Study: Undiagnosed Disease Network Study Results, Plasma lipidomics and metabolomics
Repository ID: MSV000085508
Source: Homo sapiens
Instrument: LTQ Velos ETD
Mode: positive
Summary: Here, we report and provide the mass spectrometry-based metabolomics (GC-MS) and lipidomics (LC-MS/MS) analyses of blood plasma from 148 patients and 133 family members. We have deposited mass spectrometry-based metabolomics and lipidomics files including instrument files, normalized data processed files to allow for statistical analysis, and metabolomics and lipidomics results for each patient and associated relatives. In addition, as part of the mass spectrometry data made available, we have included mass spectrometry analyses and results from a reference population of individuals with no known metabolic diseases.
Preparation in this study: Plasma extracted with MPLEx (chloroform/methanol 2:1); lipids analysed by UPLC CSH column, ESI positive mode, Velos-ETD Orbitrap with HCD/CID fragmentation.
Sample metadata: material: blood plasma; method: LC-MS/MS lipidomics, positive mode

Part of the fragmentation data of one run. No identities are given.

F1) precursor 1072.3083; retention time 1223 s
high, >20%: 355.0239 / 429.0892 / 503.0296 / 1037.0868
mid, 5-20%: 267.0858 / 281.0595 / 340.9477 / 371.0851 / 445.1082 / 577.1629 / 1035.5990
low, <5%: 269.0584 / 285.0236 / 298.8700 / 359.1105 / 519.2071 / 593.3218 / 667.2385 / 799.2900 / 815.2208 / 1021.1542 / 1037.8887

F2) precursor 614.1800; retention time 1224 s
high, >20%: 149.0454 / 221.0854 / 223.0817 / 287.0078 / 355.0714 / 356.0722 / 357.0692 / 358.0693 / 359.0670
mid, 5-20%: 151.0420 / 222.0858 / 239.0956 / 241.0926 / 268.9971 / 281.0522 / 282.0530 / 283.0495 / 285.0106 / 286.0106 / 288.0074 / 299.0624 / 300.0632 / 301.0601 / 402.9838 / 403.9842 / 404.9820 / 417.0367 / 419.0349

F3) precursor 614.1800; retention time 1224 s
high, >20%: 355.1217 / 356.1673 / 357.1293 / 358.1123 / 359.0769
mid, 5-20%: 283.0704 / 373.2132 / 581.2555 / 597.2504
low, <5%: 221.2079 / 222.1720 / 223.1736 / 281.0941 / 282.0932 / 285.1180 / 374.1776 / 375.1816 / 580.2438 / 596.1812

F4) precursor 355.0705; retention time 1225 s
high, >20%: 267.0409 / 285.0053 / 355.0652
mid, 5-20%: 268.9890 / 339.1359

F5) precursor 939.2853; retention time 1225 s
high, >20%: 355.0558 / 429.0623 / 430.1210 / 431.1819 / 782.6575 / 858.7081 / 891.2617 / 905.2487
mid, 5-20%: 356.1078 / 357.1730 / 371.1841 / 445.2260 / 447.1078 / 505.1906 / 723.5351 / 866.7199 / 890.2356
low, <5%: 281.0252 / 341.1003 / 372.0842 / 373.1024 / 446.1215 / 504.2642 / 652.4678 / 653.3543 / 880.7253 / 885.9191 / 921.8690

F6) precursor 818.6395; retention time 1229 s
high, >20%: 760.7224
mid, 5-20%: 184.0584 / 633.7167 / 759.6669
low, <5%: 504.4328 / 677.7493

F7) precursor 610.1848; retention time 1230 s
high, >20%: 221.0852 / 285.0105 / 355.0713
mid, 5-20%: 149.0454 / 239.0957 / 267.0000 / 281.0520 / 299.0628 / 400.9861 / 415.0381 / 418.9968
low, <5%: 147.0661 / 167.0560 / 225.0436 / 326.9670 / 344.9779 / 489.0576

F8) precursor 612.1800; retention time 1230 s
high, >20%: 149.0454 / 221.0850 / 285.0104 / 355.0712 / 356.0720 / 357.0688
mid, 5-20%: 151.0421 / 222.0851 / 223.0814 / 239.0954 / 241.0922 / 266.9996 / 268.9973 / 281.0517 / 282.0528 / 283.0493 / 286.0103 / 287.0073 / 299.0627 / 300.0626 / 301.0601 / 400.9854 / 401.9861 / 402.9839 / 417.0361 / 420.9935
low, <5%: 147.0660 / 416.0390

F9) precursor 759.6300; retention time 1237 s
high, >20%: 184.0840 / 185.0406 / 741.8242
mid, 5-20%: 186.1583
low, <5%: 741.1714

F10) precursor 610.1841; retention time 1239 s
high, >20%: 221.0852 / 285.0105 / 355.0713
mid, 5-20%: 149.0454 / 239.0957 / 267.0001 / 281.0519 / 299.0627 / 400.9862 / 415.0380 / 418.9972
low, <5%: 147.0661 / 167.0560 / 225.0433 / 326.9670 / 344.9776 / 489.0581

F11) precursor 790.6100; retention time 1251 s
high, >20%: 184.0738 / 185.0775 / 186.0781
mid, 5-20%: 187.0816
low, <5%: 125.0002

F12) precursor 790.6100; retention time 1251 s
high, >20%: 184.0713 / 185.0681 / 186.0669
mid, 5-20%: 187.0553

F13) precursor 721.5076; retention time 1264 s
high, >20%: 184.1050 / 575.6278 / 597.7083 / 703.6561
mid, 5-20%: 185.1679 / 283.2543 / 320.2258 / 437.2590 / 515.6522 / 581.2976 / 591.4326 / 615.7963 / 619.2570 / 623.4969 / 661.6865 / 663.6820
low, <5%: 229.1827 / 391.3389 / 393.2523 / 419.4355 / 428.5067 / 457.3370 / 479.3583 / 522.5048 / 533.3232 / 535.5492 / 549.2599 / 602.4714

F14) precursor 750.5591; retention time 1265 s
high, >20%: 184.0739 / 185.0776
mid, 5-20%: 146.9823 / 186.0784 / 387.2907 / 626.5215
low, <5%: 125.0003 / 361.2763 / 364.2659 / 495.2594 / 551.3345 / 604.5418 / 607.3921 / 625.5165

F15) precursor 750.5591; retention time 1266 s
high, >20%: 184.0244 / 364.2754 / 625.5507 / 626.6065 / 663.4077
mid, 5-20%: 185.0892 / 387.2728 / 390.2912 / 392.3951 / 609.5959 / 651.5781 / 706.5061 / 707.6533 / 732.5951
low, <5%: 186.0772 / 359.3605 / 361.3113 / 603.6416 / 608.7469 / 652.6088

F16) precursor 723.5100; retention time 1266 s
high, >20%: 598.7400 / 599.6639 / 625.7353 / 663.6074 / 664.6578 / 705.6708
mid, 5-20%: 184.0484 / 351.1907 / 542.5411 / 593.5677 / 603.6544 / 608.6870 / 623.6176 / 649.5832 / 662.8472 / 679.9756 / 691.6560 / 704.7761 / 706.7047
low, <5%: 177.0904 / 185.1822 / 317.0803 / 439.1805 / 597.5935 / 607.5573 / 637.5760 / 665.8047 / 692.6132

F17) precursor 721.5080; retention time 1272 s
high, >20%: 184.0740 / 185.0778
mid, 5-20%: 186.0782
low, <5%: 124.9998

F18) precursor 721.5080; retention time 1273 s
high, >20%: 184.0498 / 185.1122
mid, 5-20%: 186.1345 / 597.6797
low, <5%: 219.1431 / 283.3485 / 479.3687 / 480.4828 / 528.4874 / 703.8584 / 704.9583

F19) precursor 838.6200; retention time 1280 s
high, >20%: 184.0237
mid, 5-20%: 185.0447 / 778.5746 / 779.5785
low, <5%: 186.1187 / 777.6618

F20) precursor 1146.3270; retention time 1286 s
high, >20%: 355.1070 / 429.1628 / 503.1073 / 1110.3684 / 1112.2717
mid, 5-20%: 281.0782 / 299.7506 / 341.0859 / 356.0753 / 372.1275 / 430.2634 / 445.2077 / 504.1997 / 769.7004 / 787.3134 / 834.9070 / 860.3777 / 977.2062 / 998.6235 / 1059.9791 / 1094.9744
low, <5%: 342.1963 / 403.6812 / 577.1940 / 816.7396 / 888.2878 / 1085.7209 / 1088.1385

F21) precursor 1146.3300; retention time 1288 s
high, >20%: 355.0453 / 429.1158 / 445.0921 / 503.1872 / 772.9364 / 1111.3849
mid, 5-20%: 341.2430 / 379.2862 / 415.1701 / 519.3484 / 577.2162 / 768.7083 / 834.7929 / 857.8100 / 861.5494 / 873.3014 / 889.9407 / 918.7001 / 945.4754 / 985.0489 / 1057.2993 / 1058.6653 / 1086.7413 / 1087.5028 / 1102.8954 / 1109.7850 / 1110.6497 / 1127.7396

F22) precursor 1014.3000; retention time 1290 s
high, >20%: 355.1447 / 429.1412 / 430.1486 / 431.1358 / 503.1650 / 504.2460 / 505.2192 / 964.8564 / 965.4780 / 979.3511
mid, 5-20%: 267.1151 / 281.1007 / 283.1747 / 299.1588 / 341.0414 / 356.2390 / 357.1186 / 359.2310 / 371.1067 / 372.1984 / 445.2048 / 447.3352 / 521.2558 / 727.0399 / 953.9904 / 962.7223 / 963.7667
low, <5%: 265.0331

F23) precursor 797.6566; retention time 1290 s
high, >20%: 184.1205
mid, 5-20%: 185.0772 / 737.6196 / 779.7604
low, <5%: 186.0831 / 738.6598

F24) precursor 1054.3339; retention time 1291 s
high, >20%: 260.1131 / 294.0756 / 338.0908 / 478.3184 / 517.9958 / 593.4028 / 626.4537 / 635.6049 / 655.5581 / 707.7012 / 709.6733 / 768.7142 / 770.6110 / 776.0763 / 834.7605 / 839.8734 / 873.2498 / 880.6657 / 884.1595 / 885.8070 / 899.4283 / 967.4055 / 972.4376 / 996.1110 / 996.8485 / 997.6191 / 1036.8881 / 1037.6184

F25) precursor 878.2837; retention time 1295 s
high, >20%: 829.3369
mid, 5-20%: 237.0914 / 828.4035
low, <5%: 311.1102 / 607.2302

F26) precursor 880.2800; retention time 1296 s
high, >20%: 237.0799 / 238.0806 / 239.0767
mid, 5-20%: 311.0993
low, <5%: 163.0611 / 223.0645 / 312.0996 / 313.0955

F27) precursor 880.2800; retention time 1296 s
high, >20%: 831.3188
mid, 5-20%: 237.1100 / 830.6522
low, <5%: 238.0550 / 239.1415 / 609.1977 / 829.4690

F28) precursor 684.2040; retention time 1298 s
high, >20%: 149.0454 / 221.0852 / 225.0437 / 285.0105 / 341.0190 / 355.0713 / 359.0295 / 429.0900
mid, 5-20%: 147.0661 / 207.0329 / 223.0643 / 239.0956 / 267.0001 / 281.0519 / 299.0627 / 400.9861 / 418.9969 / 475.0050
low, <5%: 167.0558 / 209.0119 / 295.1038 / 324.9872 / 415.0379 / 489.0573

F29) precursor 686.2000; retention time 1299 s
high, >20%: 149.0454 / 221.0852 / 222.0855 / 223.0802 / 225.0439 / 239.0956 / 281.0517 / 285.0104 / 341.0190 / 342.0193 / 343.0170 / 355.0713 / 356.0722 / 357.0691 / 359.0296 / 360.0300 / 361.0275 / 402.9837 / 429.0896 / 430.0908 / 431.0887
mid, 5-20%: 147.0663 / 226.0440 / 227.0397 / 283.0489 / 287.0076 / 299.0627 / 400.9859

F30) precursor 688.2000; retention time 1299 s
high, >20%: 149.0452 / 221.0850 / 222.0849 / 223.0809 / 225.0441 / 227.0396 / 287.0070 / 341.0184 / 342.0187 / 343.0164 / 344.0165 / 345.0146 / 355.0709 / 356.0717 / 357.0686 / 358.0688 / 359.0319 / 360.0300 / 361.0273 / 362.0270 / 363.0246 / 431.0883 / 432.0881
mid, 5-20%: 151.0419 / 226.0436 / 239.0953 / 301.0590 / 433.0862

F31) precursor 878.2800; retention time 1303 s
high, >20%: 818.6423 / 829.2399
mid, 5-20%: 237.0999 / 819.6318
low, <5%: 311.1570 / 492.4683 / 533.2772 / 607.2250 / 817.7387 / 827.5621

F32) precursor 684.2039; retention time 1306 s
high, >20%: 149.0453 / 221.0851 / 225.0437 / 285.0104 / 341.0188 / 355.0710 / 359.0294 / 429.0898
mid, 5-20%: 147.0662 / 207.0331 / 223.0643 / 239.0956 / 267.0001 / 281.0518 / 299.0626 / 400.9858 / 418.9967 / 475.0058
low, <5%: 167.0558 / 209.0127 / 295.1040 / 324.9876 / 415.0384 / 489.0567

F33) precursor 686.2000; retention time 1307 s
high, >20%: 149.0453 / 221.0849 / 223.0806 / 225.0438 / 239.0954 / 281.0517 / 285.0107 / 341.0184 / 342.0190 / 343.0167 / 355.0708 / 356.0720 / 357.0685 / 359.0295 / 360.0296 / 361.0273 / 402.9844 / 429.0891 / 431.0887
mid, 5-20%: 147.0659 / 222.0858 / 226.0431 / 227.0396 / 283.0486 / 286.0110 / 287.0075 / 299.0633 / 430.0902

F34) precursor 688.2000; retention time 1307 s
high, >20%: 149.0452 / 221.0851 / 223.0817 / 225.0443 / 227.0400 / 287.0072 / 341.0192 / 342.0196 / 343.0164 / 344.0174 / 345.0143 / 355.0708 / 356.0725 / 357.0686 / 358.0686 / 359.0339 / 359.0590 / 360.0292 / 361.0273 / 362.0273 / 363.0248 / 431.0884 / 432.0868 / 433.0854
mid, 5-20%: 151.0417 / 222.0858 / 239.0944 / 402.9792

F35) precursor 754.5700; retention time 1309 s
high, >20%: 362.2792 / 392.3084 / 393.3066 / 394.2817 / 735.5895 / 736.6409
mid, 5-20%: 361.2842 / 363.2995

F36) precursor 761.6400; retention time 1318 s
high, >20%: 184.0655 / 185.1366
mid, 5-20%: 186.0755 / 743.7700
low, <5%: 742.6964

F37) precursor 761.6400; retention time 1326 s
high, >20%: 184.0789 / 185.0299
mid, 5-20%: 186.0638 / 742.7194 / 743.6758

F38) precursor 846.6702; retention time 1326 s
high, >20%: 146.9818 / 184.0738 / 787.5630
mid, 5-20%: 122.0907 / 478.9787 / 641.5877 / 663.5733
low, <5%: 160.0911 / 248.1220 / 260.1490 / 279.9048 / 331.2324 / 339.8242 / 377.1350 / 437.5348 / 440.7798 / 499.3430 / 545.5529 / 553.8651 / 577.9856 / 651.2618 / 661.6141 / 776.7442

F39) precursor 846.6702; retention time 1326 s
high, >20%: 661.7198 / 787.7036 / 788.7253
mid, 5-20%: 184.1341 / 816.5490 / 837.3751
low, <5%: 531.5956 / 663.5415 / 705.6359 / 787.0384 / 817.4001 / 833.6790 / 834.9459

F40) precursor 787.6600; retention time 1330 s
high, >20%: 184.0309 / 185.0545
mid, 5-20%: 186.0623 / 768.7682 / 769.7704

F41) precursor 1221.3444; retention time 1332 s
high, >20%: 785.8565 / 817.7034 / 830.8035 / 921.3046 / 1187.4275
mid, 5-20%: 355.0675 / 357.1945 / 429.1063 / 430.9814 / 503.1523 / 504.1706 / 786.7506 / 788.1640 / 801.2118 / 811.8383 / 908.6180 / 909.3567 / 922.3885 / 1185.6569 / 1186.7841 / 1213.4438
low, <5%: 356.0042 / 430.0362 / 505.1436 / 584.7241 / 814.9344 / 1079.4983 / 1193.9342

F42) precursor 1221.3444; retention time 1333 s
high, >20%: 281.1891 / 341.0547 / 355.1311 / 429.1058 / 430.2324 / 503.1951 / 811.8277 / 1185.8534 / 1186.5009
mid, 5-20%: 282.1727 / 342.0975 / 356.1183 / 358.8854 / 370.9945 / 504.1802 / 519.1872 / 577.1698 / 602.8000 / 785.8635 / 786.7974 / 807.7858 / 812.7996 / 815.4059 / 816.6788 / 828.2914 / 830.7382 / 833.7396 / 1203.6406

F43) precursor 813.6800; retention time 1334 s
high, >20%: 184.0656 / 185.0627
mid, 5-20%: 186.0772 / 794.7576 / 795.8176

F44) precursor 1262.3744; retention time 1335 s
high, >20%: 808.0172 / 828.7652 / 949.7787 / 1175.2460 / 1204.6383
mid, 5-20%: 400.9160 / 672.7874 / 688.4429 / 775.8242 / 780.6696 / 793.7041 / 836.8019 / 858.7188 / 878.1264 / 966.1632 / 1001.4293 / 1041.1606 / 1101.0997 / 1151.6510 / 1173.0135 / 1203.8560 / 1213.1036 / 1215.3544
low, <5%: 693.7216 / 935.6486

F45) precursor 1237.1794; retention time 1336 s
high, >20%: 1101.1537 / 1115.0728 / 1131.2261 / 1188.5992 / 1189.2294 / 1203.2185 / 1221.2411
mid, 5-20%: 831.0098 / 832.2515 / 1027.2341 / 1100.3397 / 1130.3513 / 1202.1555 / 1204.6887 / 1205.3597 / 1220.3993
low, <5%: 628.7543 / 811.8384 / 832.9896 / 846.0435 / 923.0433 / 923.7766 / 924.5283 / 1113.2245 / 1129.1924 / 1189.9066 / 1208.2421 / 1222.1565

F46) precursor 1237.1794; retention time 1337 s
high, >20%: 831.0508 / 832.0312 / 1100.1923 / 1114.1370 / 1130.2905 / 1188.1968 / 1201.5820 / 1202.3323 / 1204.1675 / 1220.1558
mid, 5-20%: 817.9311 / 923.0580 / 923.9069 / 936.6714 / 1026.1833 / 1099.2341 / 1113.0929 / 1129.6730 / 1187.2319 / 1219.1205 / 1228.3068
low, <5%: 801.3435 / 812.8573 / 814.9267 / 818.7758 / 910.6783 / 951.9808 / 1012.0449

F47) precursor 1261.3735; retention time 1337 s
high, >20%: 518.2896 / 597.4578 / 808.7327 / 833.8225 / 836.8038 / 949.3915 / 1086.4271 / 1174.2026 / 1176.8918 / 1207.2327 / 1216.3862 / 1232.4919
mid, 5-20%: 768.5514 / 804.7838 / 815.7088 / 853.9391 / 942.8113 / 952.1639 / 966.0501 / 987.6235 / 1099.6400 / 1145.7153 / 1159.1500 / 1202.0459 / 1203.0540 / 1208.7410 / 1219.3497 / 1243.4008

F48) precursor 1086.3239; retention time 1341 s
high, >20%: 355.0484 / 429.1056 / 503.0670 / 1037.1726 / 1051.3821
mid, 5-20%: 267.0357 / 281.0851 / 299.0970 / 341.0659 / 371.1032 / 445.0873 / 519.1835 / 577.1693 / 1021.2063 / 1036.0328
low, <5%: 285.0104 / 325.0442 / 358.9470 / 415.0490 / 576.4622 / 592.9803 / 799.3019 / 982.2886 / 1026.3995 / 1034.9279 / 1037.8201 / 1050.2954 / 1070.2783

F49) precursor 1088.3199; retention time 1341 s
high, >20%: 355.0635 / 357.1227 / 429.1224 / 503.1229 / 1038.5712 / 1039.3745 / 1053.2319
mid, 5-20%: 281.0585 / 340.9955 / 343.0310 / 356.1077 / 371.1970 / 372.2313 / 430.1155 / 431.1278 / 445.0471 / 504.1254 / 505.1854 / 577.2120 / 579.2261 / 1023.3731 / 1037.2922 / 1037.9049
low, <5%: 267.0182 / 269.0028 / 447.2337 / 800.3223 / 1072.2919

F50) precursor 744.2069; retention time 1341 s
high, >20%: 149.0454 / 221.0851 / 225.0437 / 281.0519 / 299.0626 / 341.0190 / 344.9778 / 355.0711 / 359.0294 / 415.0380
mid, 5-20%: 147.0661 / 167.0560 / 184.0739 / 207.0329 / 239.0956 / 267.0002 / 285.0106 / 326.9671 / 400.9872 / 429.0907 / 475.0042
low, <5%: 209.0128 / 223.0646 / 262.2544 / 324.9882 / 460.9525 / 584.5790 / 585.5845

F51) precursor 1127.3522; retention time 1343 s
high, >20%: 841.7015 / 844.4692 / 952.2989 / 966.1558 / 1040.0852 / 1068.9457 / 1092.6647 / 1110.9675
mid, 5-20%: 488.3087 / 530.3867 / 729.5412 / 770.9866 / 819.7910 / 826.6277 / 832.5338 / 854.5466 / 855.2402 / 862.9950 / 866.5270 / 867.9258 / 895.0284 / 998.6877 / 1011.7253 / 1023.8984 / 1043.8879 / 1052.8494 / 1055.0547 / 1109.9192
